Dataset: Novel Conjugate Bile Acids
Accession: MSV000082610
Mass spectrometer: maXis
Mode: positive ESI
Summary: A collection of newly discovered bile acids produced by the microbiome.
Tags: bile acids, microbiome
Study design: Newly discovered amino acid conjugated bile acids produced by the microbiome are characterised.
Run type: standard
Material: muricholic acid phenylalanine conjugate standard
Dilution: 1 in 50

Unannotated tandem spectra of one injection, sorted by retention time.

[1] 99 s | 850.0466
Peak,ProductMz,I
1,592.000,5
2,808.002,100
3,808.990,15
4,850.039,13

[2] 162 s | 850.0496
Peak,ProductMz,I
1,95.011,4
2,319.029,4
3,410.935,4
4,656.000,4
5,808.000,100
6,809.012,18

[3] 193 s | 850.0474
Peak,ProductMz,I
1,241.141,6
2,308.152,5
3,574.938,5
4,807.999,100
5,809.004,34
6,810.003,8

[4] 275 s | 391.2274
Peak,ProductMz,I
1,149.023,10
2,157.081,3
3,165.091,5
4,168.030,3
5,177.088,100
6,177.931,4
7,178.092,23
8,207.102,7
9,210.906,3
10,211.014,3
11,373.195,3

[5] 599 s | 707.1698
Peak,ProductMz,I
1,179.105,10
2,181.086,8
3,184.073,12
4,223.063,19
5,255.121,8
6,299.062,14
7,300.051,11
8,301.066,9
9,355.067,9
10,356.065,13
11,372.094,8
12,379.207,9
13,411.244,8
14,707.169,100

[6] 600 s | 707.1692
Peak,ProductMz,I
1,184.072,18
2,197.077,12
3,224.065,13
4,285.000,8
5,299.058,26
6,355.069,18
7,357.072,15
8,360.037,9
9,361.032,17
10,362.038,9
11,365.194,12
12,371.101,12
13,372.104,10
14,707.170,100

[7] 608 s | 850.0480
Peak,ProductMz,I
1,118.089,9
2,123.048,10
3,123.080,10
4,209.077,11
5,295.059,7
6,369.170,8
7,369.205,10
8,453.239,10
9,457.240,7
10,478.235,7
11,807.991,100
12,808.998,34
13,847.503,7
14,850.042,10

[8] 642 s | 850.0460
Peak,ProductMz,I
1,125.056,6
2,205.006,6
3,238.075,5
4,268.125,6
5,269.133,6
6,333.171,5
7,349.267,5
8,357.185,6
9,372.111,6
10,385.192,5
11,537.055,5
12,807.997,100
13,809.009,14
14,850.059,13

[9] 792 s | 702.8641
Peak,ProductMz,I
1,90.978,6
2,158.965,29
3,184.078,3
4,226.952,100
5,230.982,2
6,233.051,3
7,243.945,3
8,294.937,9
9,314.989,3
10,362.929,27
11,430.913,10
12,431.943,3
13,432.907,2

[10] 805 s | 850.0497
Peak,ProductMz,I
1,119.961,5
2,129.099,6
3,156.079,5
4,164.984,10
5,243.976,7
6,304.894,5
7,640.181,6
8,695.010,6
9,714.052,8
10,726.616,6
11,807.894,5
12,808.002,100
13,808.997,26
14,810.021,6

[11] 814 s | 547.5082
Peak,ProductMz,I
1,115.961,51
2,133.971,100
3,134.973,8
4,151.982,45
5,167.022,8
6,184.948,12
7,417.813,8
8,440.475,9
9,480.505,8
10,508.983,54
11,509.481,13
12,509.983,14
13,516.997,8
14,527.000,11

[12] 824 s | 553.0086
Peak,ProductMz,I
1,95.009,35
2,115.960,83
3,133.970,100
4,135.969,12
5,151.978,17
6,424.486,14
7,433.479,15
8,478.981,14
9,480.470,11
10,508.978,19
11,509.476,22
12,509.996,24
13,527.006,11
14,527.492,11

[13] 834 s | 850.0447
Peak,ProductMz,I
1,440.866,4
2,563.956,4
3,675.961,5
4,807.865,4
5,808.002,100
6,808.998,12
7,810.010,8
8,850.044,10
